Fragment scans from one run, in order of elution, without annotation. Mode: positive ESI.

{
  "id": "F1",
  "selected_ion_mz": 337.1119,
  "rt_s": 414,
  "ions": [[128.959, 100], [96.923, 82], [107.058, 64], [335.270, 61], [298.943, 59], [96.123, 57], [165.011, 52], [220.960, 52], [140.067, 50], [292.912, 48], [321.193, 45], [332.816, 45], [335.034, 45], [153.085, 43], [328.924, 41], [296.146, 36]]
}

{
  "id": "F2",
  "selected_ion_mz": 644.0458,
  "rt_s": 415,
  "ions": [[316.940, 100], [327.214, 95], [641.012, 93], [125.989, 81], [612.846, 79], [512.708, 74], [316.862, 71], [450.719, 71], [431.338, 69], [128.953, 67], [181.008, 67], [258.922, 67], [223.992, 64], [224.021, 64], [602.795, 64], [475.237, 62], [266.878, 60], [338.993, 60], [466.811, 57], [183.113, 52], [236.922, 52], [487.158, 52], [133.050, 50], [355.046, 50], [368.075, 48], [584.504, 48], [618.927, 48], [177.018, 45]]
}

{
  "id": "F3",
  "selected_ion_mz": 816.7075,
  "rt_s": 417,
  "ions": [[184.073, 100], [552.538, 11], [185.077, 10], [816.699, 10], [553.529, 7], [813.693, 6], [485.306, 5], [668.723, 5], [136.920, 4], [186.803, 4], [283.011, 4], [129.100, 4], [226.948, 4], [480.843, 3], [751.044, 3], [814.694, 3], [135.117, 3], [485.088, 3], [801.564, 3], [386.906, 3], [598.015, 3], [768.810, 3], [495.100, 3], [472.168, 3], [558.492, 3], [733.032, 3], [758.880, 3], [196.854, 3]]
}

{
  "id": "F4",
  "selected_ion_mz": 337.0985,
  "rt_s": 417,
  "ions": [[252.039, 100], [268.861, 68], [178.168, 55], [194.987, 45], [278.246, 45]]
}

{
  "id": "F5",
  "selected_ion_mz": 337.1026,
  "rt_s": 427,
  "ions": [[337.101, 100], [276.250, 12], [220.887, 9], [140.069, 9], [130.938, 9], [268.984, 9], [298.304, 8], [313.213, 8], [335.212, 8], [206.068, 8], [328.288, 7], [99.986, 6], [335.250, 6], [324.035, 6], [280.300, 5], [156.996, 5]]
}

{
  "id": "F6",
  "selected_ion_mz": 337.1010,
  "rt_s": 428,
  "ions": [[169.043, 100], [82.945, 89], [314.222, 89], [198.184, 81], [297.125, 78], [295.053, 69], [163.010, 67], [170.963, 67], [295.167, 64], [235.976, 56], [271.904, 56], [335.194, 56], [200.032, 50], [209.985, 47], [292.865, 44]]
}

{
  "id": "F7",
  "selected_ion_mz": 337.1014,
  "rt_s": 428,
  "ions": [[337.103, 100], [314.184, 11], [190.928, 10], [288.003, 8], [279.060, 8], [121.107, 5], [320.282, 5], [101.948, 5], [293.065, 5], [295.082, 5], [333.967, 5], [224.220, 4], [326.909, 4]]
}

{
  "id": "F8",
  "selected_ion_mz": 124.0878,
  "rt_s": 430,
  "ions": [[124.087, 100], [107.058, 5], [116.979, 4]]
}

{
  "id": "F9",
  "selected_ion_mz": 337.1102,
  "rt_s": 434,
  "ions": [[337.110, 100], [106.051, 11], [132.989, 8], [118.975, 7], [161.134, 7], [212.981, 6], [213.024, 6], [303.125, 6], [210.042, 6], [254.138, 6], [335.213, 6], [188.902, 5], [255.058, 5], [299.076, 5]]
}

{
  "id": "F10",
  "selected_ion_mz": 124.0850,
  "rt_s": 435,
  "ions": [[124.087, 100], [106.070, 4], [83.059, 3]]
}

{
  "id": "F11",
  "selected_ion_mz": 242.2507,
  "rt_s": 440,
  "ions": [[242.250, 100], [127.072, 34], [219.021, 27], [240.270, 25], [127.148, 24], [195.000, 21], [160.925, 20], [197.987, 18], [203.149, 18]]
}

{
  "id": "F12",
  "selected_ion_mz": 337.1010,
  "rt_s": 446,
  "ions": [[329.158, 100], [125.130, 75], [270.104, 56], [128.955, 53], [135.041, 50], [216.963, 47]]
}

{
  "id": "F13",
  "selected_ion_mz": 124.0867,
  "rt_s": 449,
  "ions": [[124.087, 100], [75.333, 5]]
}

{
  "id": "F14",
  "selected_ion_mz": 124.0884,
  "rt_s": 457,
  "ions": [[124.086, 100], [84.044, 7]]
}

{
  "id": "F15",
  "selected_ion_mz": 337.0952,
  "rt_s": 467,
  "ions": [[135.003, 100], [335.322, 100], [131.066, 78], [235.095, 78], [220.841, 72], [251.841, 66], [80.950, 63], [124.076, 63], [335.207, 63], [267.883, 59], [89.062, 53]]
}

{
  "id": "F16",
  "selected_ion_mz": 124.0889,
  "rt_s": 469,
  "ions": [[124.086, 100], [107.059, 4]]
}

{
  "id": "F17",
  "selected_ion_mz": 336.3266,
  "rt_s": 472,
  "ions": [[97.100, 100], [319.296, 95], [123.116, 84], [135.003, 79], [81.068, 76], [221.190, 68], [90.976, 66], [109.105, 63], [221.018, 61], [292.948, 61], [334.184, 58], [156.140, 55], [249.224, 55], [252.267, 53], [93.068, 50], [210.207, 47], [303.301, 47], [79.045, 45], [111.113, 45], [208.863, 45], [263.240, 45], [80.945, 42], [121.100, 42], [138.905, 42]]
}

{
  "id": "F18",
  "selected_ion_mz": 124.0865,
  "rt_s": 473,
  "ions": [[124.088, 100], [97.115, 4]]
}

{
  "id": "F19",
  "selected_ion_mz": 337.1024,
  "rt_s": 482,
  "ions": [[291.192, 100], [327.913, 84], [335.190, 77], [133.098, 71], [138.898, 68], [85.098, 65], [296.161, 58], [244.847, 55]]
}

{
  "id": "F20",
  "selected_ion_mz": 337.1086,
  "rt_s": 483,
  "ions": [[337.104, 100], [134.988, 8], [97.099, 7], [125.131, 6], [80.944, 6], [296.152, 5], [317.094, 5]]
}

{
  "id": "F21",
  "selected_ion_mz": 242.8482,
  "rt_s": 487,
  "ions": [[184.885, 100], [85.098, 78], [82.943, 72], [226.248, 72]]
}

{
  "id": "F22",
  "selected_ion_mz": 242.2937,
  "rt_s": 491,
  "ions": [[221.020, 100], [127.150, 97], [83.081, 94], [233.888, 85], [215.098, 76], [85.103, 62], [133.977, 59]]
}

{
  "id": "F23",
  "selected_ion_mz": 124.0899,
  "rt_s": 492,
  "ions": [[124.087, 100], [96.057, 5]]
}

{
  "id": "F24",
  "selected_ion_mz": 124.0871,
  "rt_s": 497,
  "ions": [[124.087, 100], [84.054, 3]]
}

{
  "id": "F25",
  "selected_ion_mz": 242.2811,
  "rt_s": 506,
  "ions": [[242.285, 100], [113.133, 13], [184.886, 11], [99.117, 10], [85.099, 8], [85.064, 7], [184.848, 7], [86.106, 7]]
}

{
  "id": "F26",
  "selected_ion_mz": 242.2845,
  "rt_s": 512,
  "ions": [[242.282, 100], [184.890, 19], [99.118, 10], [202.082, 8], [165.103, 8], [134.961, 7], [201.094, 7], [85.098, 6]]
}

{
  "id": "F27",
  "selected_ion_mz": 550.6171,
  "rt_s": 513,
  "ions": [[298.349, 100], [184.886, 72], [547.492, 56], [140.073, 44], [107.969, 37], [231.089, 37], [204.019, 36], [230.116, 35], [199.075, 30], [385.179, 29], [226.929, 28], [80.947, 27], [297.269, 27], [341.327, 26], [244.059, 24], [529.670, 24], [143.998, 22], [214.067, 22], [372.735, 22], [296.259, 21], [384.723, 21], [138.904, 20], [485.070, 20], [206.895, 19], [328.998, 19], [383.753, 19], [507.478, 19], [523.787, 19]]
}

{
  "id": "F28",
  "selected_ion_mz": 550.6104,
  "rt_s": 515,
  "ions": [[344.772, 100], [241.116, 92], [243.947, 85], [80.947, 74], [383.230, 74], [452.017, 74], [298.352, 69], [384.967, 69], [547.346, 69], [405.128, 67], [216.925, 64], [267.970, 62], [296.259, 62], [352.971, 62], [429.693, 62], [159.968, 59], [257.099, 59], [298.988, 59], [369.173, 59], [393.297, 59], [184.892, 56], [216.071, 56], [530.871, 56], [200.943, 51], [352.768, 51], [352.812, 51], [140.066, 49], [209.081, 49]]
}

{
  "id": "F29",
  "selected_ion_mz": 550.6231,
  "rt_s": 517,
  "ions": [[550.630, 100], [298.349, 16], [190.905, 8], [115.080, 7], [296.333, 6], [243.024, 6], [381.996, 5], [90.974, 5], [417.232, 5], [446.706, 5], [344.766, 4], [379.904, 4], [543.885, 4], [323.155, 4], [404.132, 4], [418.859, 4], [489.034, 4], [190.882, 4], [141.932, 4], [516.492, 4], [189.105, 4], [226.954, 4], [506.659, 4], [489.314, 3], [516.938, 3], [220.960, 3], [285.806, 3], [384.943, 3]]
}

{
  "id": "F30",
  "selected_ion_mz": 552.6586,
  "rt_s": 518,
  "ions": [[550.630, 100], [550.569, 13], [550.483, 12], [298.344, 10], [184.889, 8], [535.509, 8], [299.348, 7], [190.899, 7], [185.898, 6], [342.774, 6], [386.746, 6], [550.358, 6], [529.877, 5], [550.406, 5], [135.011, 5], [314.950, 5], [342.869, 5], [523.301, 5], [180.873, 4], [295.250, 4], [413.243, 4], [485.040, 4], [283.828, 4], [293.108, 4], [80.948, 4], [282.275, 4], [295.280, 4], [300.307, 4]]
}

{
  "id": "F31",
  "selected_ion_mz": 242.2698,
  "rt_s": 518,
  "ions": [[184.885, 100], [202.131, 27], [108.056, 25], [217.076, 23], [85.106, 22]]
}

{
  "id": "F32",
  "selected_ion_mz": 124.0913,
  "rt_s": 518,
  "ions": [[107.060, 100], [115.967, 92], [116.970, 56], [83.061, 42]]
}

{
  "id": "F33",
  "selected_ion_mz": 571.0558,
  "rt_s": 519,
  "ions": [[571.051, 100], [184.887, 46], [200.952, 41], [117.089, 22], [410.731, 21], [342.755, 20], [81.030, 19], [148.060, 19], [223.947, 19], [190.899, 18], [430.975, 17], [442.274, 17], [456.817, 17], [242.945, 16], [244.166, 16], [550.337, 16], [182.897, 16], [487.325, 16], [300.909, 15], [436.973, 15], [233.916, 15], [209.085, 14], [284.815, 14], [303.954, 14], [305.205, 13], [353.773, 13], [505.343, 13], [433.181, 12]]
}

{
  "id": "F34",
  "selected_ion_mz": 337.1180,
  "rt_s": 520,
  "ions": [[270.979, 100], [123.039, 91], [255.136, 89], [81.033, 77], [184.890, 74], [99.076, 71], [238.081, 71], [266.140, 60], [183.055, 57], [198.190, 57], [90.976, 54], [322.309, 54], [93.068, 46], [335.224, 46]]
}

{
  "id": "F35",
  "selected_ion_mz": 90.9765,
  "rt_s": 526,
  "ions": [[79.003, 100], [89.000, 71], [88.003, 56]]
}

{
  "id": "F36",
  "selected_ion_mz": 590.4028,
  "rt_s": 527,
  "ions": [[587.549, 100], [590.405, 99], [588.555, 71], [184.889, 30], [588.388, 17], [420.782, 17], [352.901, 16], [578.440, 11], [188.907, 10], [352.803, 10], [588.749, 10], [241.085, 10], [588.878, 10], [216.920, 9], [422.795, 9], [306.293, 9], [582.375, 9], [478.776, 8], [587.471, 8], [264.935, 8], [282.275, 8], [564.906, 8], [570.090, 8], [90.976, 8], [226.966, 8], [273.184, 8], [473.832, 7], [80.950, 7]]
}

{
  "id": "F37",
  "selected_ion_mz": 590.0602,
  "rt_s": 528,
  "ions": [[587.550, 100], [590.066, 62], [588.549, 49], [184.891, 21], [82.942, 18], [216.924, 16], [284.818, 14], [286.823, 12], [420.796, 11], [456.844, 11], [267.187, 9], [352.802, 9], [388.850, 8], [329.190, 7], [162.908, 7], [253.875, 7], [350.995, 7], [186.121, 7], [99.078, 6], [311.815, 6], [193.085, 6], [320.376, 6], [410.769, 6], [383.054, 6], [348.788, 5], [447.030, 5], [508.667, 5], [90.976, 5]]
}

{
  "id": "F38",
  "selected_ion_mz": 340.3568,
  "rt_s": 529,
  "ions": [[340.357, 100], [241.230, 12], [338.113, 12], [225.115, 11], [172.986, 11], [302.818, 10], [142.160, 10], [321.316, 10], [102.089, 9], [240.243, 9], [128.105, 7], [281.103, 7], [270.977, 7], [80.947, 6], [140.071, 6], [149.132, 6]]
}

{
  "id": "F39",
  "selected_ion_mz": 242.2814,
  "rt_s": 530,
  "ions": [[242.283, 100], [107.967, 8], [146.988, 6], [172.978, 5], [238.872, 5], [182.047, 4]]
}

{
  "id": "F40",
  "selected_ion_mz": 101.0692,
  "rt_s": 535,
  "ions": [[101.071, 100], [86.956, 8], [83.085, 7], [94.059, 5]]
}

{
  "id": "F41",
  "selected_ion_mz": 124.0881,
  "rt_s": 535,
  "ions": [[124.087, 100], [115.969, 1]]
}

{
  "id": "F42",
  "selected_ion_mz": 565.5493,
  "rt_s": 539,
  "ions": [[282.282, 100], [310.311, 83], [226.951, 24], [327.334, 24], [281.295, 21], [299.304, 19], [309.326, 18], [311.314, 17], [283.283, 13], [90.975, 8], [328.335, 8], [563.349, 7], [284.813, 6], [228.957, 6], [158.965, 6], [400.724, 4], [362.918, 4], [300.308, 3], [121.116, 3], [200.125, 3], [226.916, 3], [312.315, 3], [417.779, 3], [310.231, 3], [562.479, 3], [326.886, 3], [157.088, 3], [298.072, 3]]
}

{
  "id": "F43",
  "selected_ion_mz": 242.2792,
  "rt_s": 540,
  "ions": [[90.973, 100], [130.972, 75], [107.966, 54], [197.991, 46], [85.100, 44], [170.115, 38]]
}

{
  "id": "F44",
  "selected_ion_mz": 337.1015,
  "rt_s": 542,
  "ions": [[337.105, 100], [82.944, 17], [169.034, 16], [184.095, 13], [200.953, 10], [335.003, 10], [276.137, 8], [275.125, 8], [85.099, 6], [174.909, 6], [208.892, 5]]
}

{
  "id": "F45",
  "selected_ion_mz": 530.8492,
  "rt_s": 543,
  "ions": [[226.951, 100], [190.900, 28], [90.975, 19], [362.936, 13], [158.966, 13], [294.942, 10], [324.799, 9], [184.887, 9], [192.911, 9], [414.772, 8], [249.901, 8], [200.949, 7], [196.095, 6], [335.886, 6], [352.798, 6], [428.005, 6], [471.739, 6], [87.977, 6], [192.900, 5], [234.868, 5], [421.292, 5], [82.948, 5], [302.819, 5], [282.900, 5], [320.859, 5], [361.229, 5], [364.894, 5], [488.000, 5]]
}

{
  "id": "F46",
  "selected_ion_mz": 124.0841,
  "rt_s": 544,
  "ions": [[124.086, 100], [83.059, 3], [115.967, 1], [116.974, 1], [84.054, 1]]
}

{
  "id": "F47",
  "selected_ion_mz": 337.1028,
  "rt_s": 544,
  "ions": [[337.105, 100], [158.967, 16], [170.029, 12], [280.216, 10], [221.115, 9], [270.044, 9], [244.844, 8], [140.050, 8], [240.228, 8], [335.179, 8], [282.856, 7], [184.888, 7], [185.128, 6], [144.997, 6]]
}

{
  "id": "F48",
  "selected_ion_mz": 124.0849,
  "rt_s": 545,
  "ions": [[124.087, 100], [107.065, 2], [83.058, 1], [84.948, 1], [95.059, 1], [84.053, 1], [116.975, 1]]
}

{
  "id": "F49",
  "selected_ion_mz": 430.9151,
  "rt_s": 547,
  "ions": [[226.952, 100], [158.961, 36], [429.290, 16], [162.915, 16], [429.317, 14], [184.887, 13], [242.949, 10], [156.141, 10], [90.983, 9], [226.914, 9], [260.897, 9], [320.879, 9], [390.961, 9], [195.012, 8], [242.841, 7], [227.154, 6], [292.992, 6], [164.043, 6], [90.968, 6], [250.880, 6]]
}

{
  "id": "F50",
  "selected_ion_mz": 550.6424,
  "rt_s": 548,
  "ions": [[216.920, 100], [243.940, 83], [190.901, 66], [184.888, 61], [349.003, 59], [538.112, 59], [298.346, 58], [340.776, 48], [480.977, 48], [485.259, 48], [299.340, 45], [158.962, 42], [184.990, 42], [506.656, 42], [547.814, 42], [90.976, 39], [140.072, 39], [142.058, 39], [384.707, 39], [150.933, 38], [317.208, 38], [343.712, 38], [350.778, 38], [296.329, 36], [325.834, 36], [548.139, 36], [384.731, 34], [548.905, 34]]
}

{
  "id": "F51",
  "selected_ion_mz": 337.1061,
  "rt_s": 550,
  "ions": [[337.103, 100], [270.077, 8], [169.020, 8], [82.944, 7], [174.103, 7], [200.859, 7], [236.237, 7], [189.120, 6], [252.880, 6], [192.084, 5]]
}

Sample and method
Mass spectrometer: impact
Method: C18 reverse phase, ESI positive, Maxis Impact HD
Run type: blank
Title: Malawi Legume Study
Tags: Stool, metabolomics
Repository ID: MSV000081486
